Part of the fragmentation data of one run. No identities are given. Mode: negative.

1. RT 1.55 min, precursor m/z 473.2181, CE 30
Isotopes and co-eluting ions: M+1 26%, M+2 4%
(59.0138 100.0),(84.9512 3.9),(392.8505 5.8)

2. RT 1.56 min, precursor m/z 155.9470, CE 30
(59.0138 100.0)

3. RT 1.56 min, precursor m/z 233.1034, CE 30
(149.0094 25.0),(154.9473 37.2),(155.9469 4.0),(172.9578 39.4),
(173.9573 5.3),(214.9141 100.0),(215.9137 16.0),(216.9108 8.3),
(217.0720 42.0),(218.0733 7.0),(233.1035 72.0)

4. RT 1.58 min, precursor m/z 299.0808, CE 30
(59.0138 100.0),(174.9925 8.6),(217.0030 36.0),(232.9243 4.8),
(239.0600 5.7),(297.1529 6.2),(297.2442 10.1)

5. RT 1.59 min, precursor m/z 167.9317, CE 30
(61.9883 77.8),(76.9701 8.0),(82.9542 100.0),(84.9512 11.2),
(125.0971 5.5),(149.0094 7.0),(150.9886 4.3),(167.9317 3.5)

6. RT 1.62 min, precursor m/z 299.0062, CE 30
(59.0138 100.0),(82.9542 3.7),(174.9924 9.3),(217.0030 37.5),
(232.9255 3.2),(239.0592 6.0),(297.1541 6.8),(297.2433 13.4)

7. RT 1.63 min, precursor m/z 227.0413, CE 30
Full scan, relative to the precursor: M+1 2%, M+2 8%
(59.0138 100.0),(167.0202 4.2),(225.1860 5.7)

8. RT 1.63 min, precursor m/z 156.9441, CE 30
(59.0138 100.0),(60.0172 3.2),(154.9473 11.4)

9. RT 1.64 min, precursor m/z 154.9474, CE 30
(59.0138 100.0),(154.9473 44.5)

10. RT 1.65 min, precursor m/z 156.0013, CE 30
(59.0138 100.0)

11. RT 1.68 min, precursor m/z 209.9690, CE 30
(59.0138 4.2),(61.9884 9.1),(96.9601 10.9),(124.9914 100.0),
(127.0013 5.8),(154.9474 5.4),(167.0200 6.4),(172.9575 8.1)

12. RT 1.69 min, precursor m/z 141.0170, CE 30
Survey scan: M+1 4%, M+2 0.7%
(59.0138 100.0)

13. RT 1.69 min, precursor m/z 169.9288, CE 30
(61.9883 100.0),(82.9542 73.5),(84.9512 71.4),(89.0246 4.0),
(125.0971 10.1),(153.0918 3.0),(167.9313 3.3)

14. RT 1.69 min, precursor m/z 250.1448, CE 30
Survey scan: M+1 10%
(59.0137 1.4),(61.9883 4.9),(91.9178 1.9),(110.1352 1.0),
(137.0236 1.5),(165.0393 1.5),(175.0769 1.2),(214.9142 3.8),
(232.9255 9.6),(250.1448 100.0)

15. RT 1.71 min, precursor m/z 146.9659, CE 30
(61.9883 100.0)

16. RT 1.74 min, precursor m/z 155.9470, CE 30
(59.0138 100.0)

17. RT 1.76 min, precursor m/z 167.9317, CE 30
(61.9883 74.2),(76.9701 6.5),(82.9541 100.0),(84.9512 9.7),
(94.9806 3.1),(125.0971 6.5),(149.0094 6.7),(150.9886 3.4),
(167.9316 3.3)

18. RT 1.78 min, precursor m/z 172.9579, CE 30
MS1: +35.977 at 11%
(154.9473 100.0),(155.9468 11.1),(172.9578 13.3)

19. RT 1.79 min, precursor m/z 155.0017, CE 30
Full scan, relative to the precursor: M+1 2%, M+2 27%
(59.0138 100.0)

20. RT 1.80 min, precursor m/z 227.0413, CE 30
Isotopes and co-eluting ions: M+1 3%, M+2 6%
(59.0138 100.0),(167.0201 4.0)

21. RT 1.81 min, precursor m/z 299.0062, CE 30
(59.0138 100.0),(61.9883 3.0),(82.9541 3.4),(174.9924 12.5),
(217.0028 49.2),(218.0064 3.2),(232.9249 3.2),(239.0593 5.6),
(297.1531 10.2),(297.2446 9.1)

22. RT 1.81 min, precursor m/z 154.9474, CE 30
(59.0138 100.0),(154.9473 47.1)

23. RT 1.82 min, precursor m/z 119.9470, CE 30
(59.0138 20.0),(61.9883 100.0),(93.0346 4.6),(119.9469 3.4)

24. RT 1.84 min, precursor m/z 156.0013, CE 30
(59.0138 100.0)

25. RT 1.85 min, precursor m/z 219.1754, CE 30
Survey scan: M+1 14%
(59.0138 11.8),(60.0170 1.1),(61.0180 0.6),(61.9881 1.0),
(112.9855 0.9),(124.9425 0.6),(135.0300 1.3),(154.9471 1.4),
(172.9579 2.0),(174.9922 3.4),(175.9960 1.1),(217.0030 2.1),
(219.1752 100.0)

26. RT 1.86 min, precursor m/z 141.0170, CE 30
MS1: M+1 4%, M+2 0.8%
(59.0138 100.0)

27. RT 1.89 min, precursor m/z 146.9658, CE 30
(61.9883 100.0)

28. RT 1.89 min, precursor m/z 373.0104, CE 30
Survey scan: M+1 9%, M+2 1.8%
(59.0138 34.1),(127.0012 100.0),(128.0047 3.5),(141.0169 77.2),
(142.0200 3.7),(209.0044 4.5)

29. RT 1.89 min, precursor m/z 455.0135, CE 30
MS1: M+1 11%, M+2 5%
(59.0138 30.5),(127.0012 96.9),(128.0048 3.0),(141.0169 100.0),
(142.0202 4.3),(209.0043 8.6),(223.0199 5.8),(291.0073 4.0)

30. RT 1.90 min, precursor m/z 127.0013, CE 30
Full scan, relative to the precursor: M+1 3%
(59.0138 100.0)

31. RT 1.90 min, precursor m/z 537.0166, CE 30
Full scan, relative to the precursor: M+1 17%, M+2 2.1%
(59.0138 34.3),(127.0012 76.4),(141.0169 100.0),(142.0200 5.1),
(209.0042 9.2),(223.0199 9.7),(291.0077 10.7),(305.0233 5.3)

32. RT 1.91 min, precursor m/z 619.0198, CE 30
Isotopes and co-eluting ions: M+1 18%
(59.0138 22.2),(127.0012 58.4),(141.0169 100.0),(142.0202 4.3),
(209.0042 9.2),(223.0199 10.4),(291.0075 11.6),(305.0229 8.1),
(373.0099 3.7)

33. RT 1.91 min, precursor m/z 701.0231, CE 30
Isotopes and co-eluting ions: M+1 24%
(59.0137 18.0),(127.0012 48.9),(141.0168 100.0),(142.0202 4.5),
(209.0043 10.0),(223.0197 12.3),(291.0074 15.5),(305.0231 12.8),
(373.0102 6.7),(387.0265 4.7)

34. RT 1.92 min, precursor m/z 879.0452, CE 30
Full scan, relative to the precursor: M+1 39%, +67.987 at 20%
(141.0169 100.0),(142.0202 4.3),(223.0199 17.9),(305.0231 25.4),
(387.0262 17.2),(469.0290 4.7)

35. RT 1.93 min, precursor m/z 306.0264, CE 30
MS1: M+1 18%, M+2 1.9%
(59.0138 72.9),(141.0169 100.0),(142.0202 5.0)

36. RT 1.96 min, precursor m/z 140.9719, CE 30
(59.0138 100.0)

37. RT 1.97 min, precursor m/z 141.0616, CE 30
(59.0138 100.0)

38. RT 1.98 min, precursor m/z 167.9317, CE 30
(61.9883 79.0),(76.9701 7.6),(82.9542 100.0),(83.0251 4.6),
(84.9512 12.4),(94.9806 3.7),(125.0971 8.2),(149.0094 7.8),
(150.9887 4.2),(167.9317 3.8)

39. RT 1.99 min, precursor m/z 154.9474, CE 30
(59.0138 100.0),(154.9473 41.4)

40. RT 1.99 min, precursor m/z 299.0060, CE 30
(59.0138 100.0),(174.9924 18.1),(217.0029 72.4),(218.0059 5.3),
(239.0592 3.5),(297.1529 6.5),(297.2434 6.9)

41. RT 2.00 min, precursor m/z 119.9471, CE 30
(59.0138 14.7),(61.9883 100.0),(93.0346 3.1)

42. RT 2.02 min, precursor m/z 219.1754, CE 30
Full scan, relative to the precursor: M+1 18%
(59.0138 11.8),(60.0172 1.3),(61.9881 0.7),(82.9539 0.8),
(112.9853 0.7),(124.9423 0.9),(135.0300 1.3),(154.9471 1.9),
(172.9579 2.4),(174.9922 4.3),(175.9960 1.2),(178.9851 0.7),
(217.0030 1.9),(219.1753 100.0)

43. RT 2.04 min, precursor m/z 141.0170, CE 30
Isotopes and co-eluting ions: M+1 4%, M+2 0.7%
(59.0138 100.0)

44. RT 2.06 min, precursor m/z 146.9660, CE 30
(61.9883 100.0)

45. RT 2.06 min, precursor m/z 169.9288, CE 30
(61.9883 100.0),(82.9542 77.7),(84.9512 73.7),(125.0970 9.2)

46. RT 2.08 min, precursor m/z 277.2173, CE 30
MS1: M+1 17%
(59.0137 2.4),(61.9883 24.1),(154.9473 1.3),(176.9293 8.8),
(194.9402 7.3),(232.9247 2.7),(233.9235 1.3),(234.9218 1.5),
(277.2173 100.0)

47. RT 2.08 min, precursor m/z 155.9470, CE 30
(59.0138 100.0)

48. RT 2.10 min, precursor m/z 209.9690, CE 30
(59.0139 6.4),(61.9883 12.0),(96.9601 12.1),(124.9914 100.0),
(127.0013 5.5),(154.9472 6.6),(167.0204 6.4),(172.9579 7.5)

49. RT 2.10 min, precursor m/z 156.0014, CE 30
(59.0138 100.0)

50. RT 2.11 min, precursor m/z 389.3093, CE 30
(59.0138 100.0),(61.9883 6.7),(299.0270 3.8)

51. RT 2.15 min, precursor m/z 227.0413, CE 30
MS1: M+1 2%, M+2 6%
(59.0138 100.0),(167.0202 3.6)

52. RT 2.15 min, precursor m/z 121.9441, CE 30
(61.9883 100.0),(93.0345 5.7)

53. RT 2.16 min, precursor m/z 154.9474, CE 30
(59.0138 100.0),(154.9473 45.6)

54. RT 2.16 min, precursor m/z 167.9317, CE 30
(61.9883 75.9),(76.9701 5.7),(82.9542 100.0),(84.9512 11.0),
(125.0971 6.3),(149.0095 5.2),(150.9889 3.0),(167.9316 3.3)

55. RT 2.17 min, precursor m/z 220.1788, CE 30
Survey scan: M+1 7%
(59.0138 33.7),(61.9882 4.7),(123.9020 4.6),(135.0299 6.2),
(154.9477 8.8),(172.9579 10.2),(178.9855 4.4),(220.1787 100.0)

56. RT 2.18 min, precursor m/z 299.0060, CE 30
(59.0138 100.0),(60.0171 3.1),(61.9883 3.5),(82.9541 3.3),
(174.9924 12.8),(217.0029 55.6),(218.0064 4.9),(232.9245 5.5),
(239.0588 4.7),(297.1526 9.9),(297.2439 10.9)

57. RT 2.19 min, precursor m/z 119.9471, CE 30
(59.0138 21.7),(61.9883 100.0),(93.0345 4.4)

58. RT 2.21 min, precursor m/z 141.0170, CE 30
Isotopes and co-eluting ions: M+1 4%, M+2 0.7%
(59.0138 100.0)

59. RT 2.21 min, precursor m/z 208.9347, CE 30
(59.0139 5.4),(61.9883 12.2),(96.9601 9.2),(124.9914 100.0),
(127.0015 5.2),(154.9473 3.8),(167.0203 6.2),(172.9573 8.1)

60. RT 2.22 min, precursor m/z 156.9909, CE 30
(59.0138 100.0),(60.0172 3.2),(154.9473 10.1)

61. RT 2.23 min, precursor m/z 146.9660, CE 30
(61.9883 100.0)

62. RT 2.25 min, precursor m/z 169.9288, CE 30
(61.9883 100.0),(82.9542 79.1),(84.9512 73.9),(125.0972 12.4),
(169.9291 3.1)

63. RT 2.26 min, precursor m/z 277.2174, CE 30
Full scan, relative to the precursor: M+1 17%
(59.0137 11.6),(61.9883 52.1),(154.9474 2.5),(155.9464 2.4),
(176.9292 12.1),(185.9548 2.1),(194.9400 13.9),(195.9394 2.1),
(215.9125 3.0),(223.0376 2.0),(232.9248 5.9),(233.9243 5.4),
(234.9219 4.1),(277.2174 100.0)

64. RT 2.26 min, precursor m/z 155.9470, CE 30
(59.0138 100.0)

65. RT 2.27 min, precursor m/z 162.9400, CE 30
(61.9883 100.0)

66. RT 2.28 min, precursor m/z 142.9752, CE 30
(59.0138 100.0),(60.0171 5.3),(61.9883 3.6)

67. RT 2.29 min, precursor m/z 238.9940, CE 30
(254.1659 40.4),(327.5668 45.0),(484.3419 57.1),(1167.1700 100.0),
(1212.6678 60.2),(1436.5538 71.3)

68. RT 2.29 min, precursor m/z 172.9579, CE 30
(154.9474 100.0),(155.9469 11.7),(172.9578 13.7)

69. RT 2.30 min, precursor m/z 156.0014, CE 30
(59.0138 100.0)

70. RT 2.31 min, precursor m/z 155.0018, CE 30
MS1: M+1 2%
(59.0138 100.0)

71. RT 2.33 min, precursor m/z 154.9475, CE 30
(59.0138 100.0),(154.9474 30.0)

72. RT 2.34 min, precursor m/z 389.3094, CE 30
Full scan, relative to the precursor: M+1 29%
(59.0138 100.0),(61.9883 7.2),(141.0174 4.5),(194.9395 3.6),
(232.9244 5.6),(292.8913 3.7)

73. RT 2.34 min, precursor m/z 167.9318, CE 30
(61.9883 75.0),(76.9700 6.5),(82.9542 100.0),(84.9512 11.0),
(125.0972 7.6),(149.0095 6.1),(150.9887 3.4),(167.9316 3.9)

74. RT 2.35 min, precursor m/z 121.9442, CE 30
(61.9883 100.0),(93.0346 6.0)

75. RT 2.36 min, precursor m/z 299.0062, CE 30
(59.0138 100.0),(174.9925 12.5),(200.9444 4.4),(217.0029 47.0),
(218.0068 3.5),(232.9249 3.3),(239.0597 4.3),(297.1530 10.1),
(297.2438 9.4)

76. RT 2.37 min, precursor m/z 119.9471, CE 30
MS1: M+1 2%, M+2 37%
(59.0138 19.5),(61.9883 100.0),(93.0346 4.1)

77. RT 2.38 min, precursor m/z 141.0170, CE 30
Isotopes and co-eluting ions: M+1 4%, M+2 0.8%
(59.0138 100.0)

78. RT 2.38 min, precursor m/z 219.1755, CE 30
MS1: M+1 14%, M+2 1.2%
(59.0138 11.8),(60.0170 1.1),(61.9882 0.7),(135.0300 0.9),
(154.9477 1.6),(172.9580 1.8),(174.9922 3.8),(175.9960 1.3),
(217.0027 2.0),(219.1753 100.0)

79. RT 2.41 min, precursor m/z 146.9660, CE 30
(61.9883 100.0)

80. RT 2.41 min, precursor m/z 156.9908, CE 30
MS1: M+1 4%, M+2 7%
(59.0138 100.0),(60.0172 3.3),(154.9475 7.0)

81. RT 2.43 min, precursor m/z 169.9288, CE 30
(61.9883 100.0),(82.9542 77.8),(84.9512 71.2),(125.0972 13.0),
(153.0920 3.4)

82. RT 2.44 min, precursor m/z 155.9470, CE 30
(59.0138 100.0)

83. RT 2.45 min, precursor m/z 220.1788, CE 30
(59.0138 40.8),(61.9882 3.9),(123.9022 8.2),(135.0302 2.7),
(154.9473 6.8),(172.9581 11.7),(178.9854 6.0),(220.1788 100.0)

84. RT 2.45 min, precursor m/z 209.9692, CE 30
(59.0137 4.9),(61.9883 12.8),(96.9601 12.9),(124.9914 100.0),
(127.0015 4.5),(154.9474 7.4),(167.0206 5.5),(172.9583 9.1)

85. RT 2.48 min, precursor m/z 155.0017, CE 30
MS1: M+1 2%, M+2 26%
(59.0138 100.0)

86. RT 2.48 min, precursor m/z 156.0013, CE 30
(59.0138 100.0)

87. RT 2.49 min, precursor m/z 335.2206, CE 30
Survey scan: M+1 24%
(59.0138 18.6),(61.9882 7.8),(82.9542 61.2),(84.9512 15.9),
(172.9579 15.6),(176.9289 8.4),(194.9399 15.9),(232.9242 8.4),
(253.2175 100.0),(254.2208 19.1),(254.9069 27.5),(274.9729 7.6),
(276.9427 6.9),(335.2205 10.1)

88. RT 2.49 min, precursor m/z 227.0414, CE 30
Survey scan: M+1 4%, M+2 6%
(59.0138 100.0),(167.0200 3.9)

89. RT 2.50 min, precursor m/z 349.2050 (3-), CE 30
(253.2174 100.0),(254.2209 18.9),(274.8820 3.6),(292.8915 9.1),
(293.8911 5.1),(294.8886 6.1)

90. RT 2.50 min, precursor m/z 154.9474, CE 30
(59.0138 100.0),(154.9473 44.8)

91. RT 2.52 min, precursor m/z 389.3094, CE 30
(59.0138 100.0),(61.9884 6.5),(253.2163 6.1),(299.0261 5.8)

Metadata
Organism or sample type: Homo sapiens
MS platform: Thermo Q Exactive Orbitrap
Treatment: ayahuasca
Clinical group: healthy control
Material: blood serum
This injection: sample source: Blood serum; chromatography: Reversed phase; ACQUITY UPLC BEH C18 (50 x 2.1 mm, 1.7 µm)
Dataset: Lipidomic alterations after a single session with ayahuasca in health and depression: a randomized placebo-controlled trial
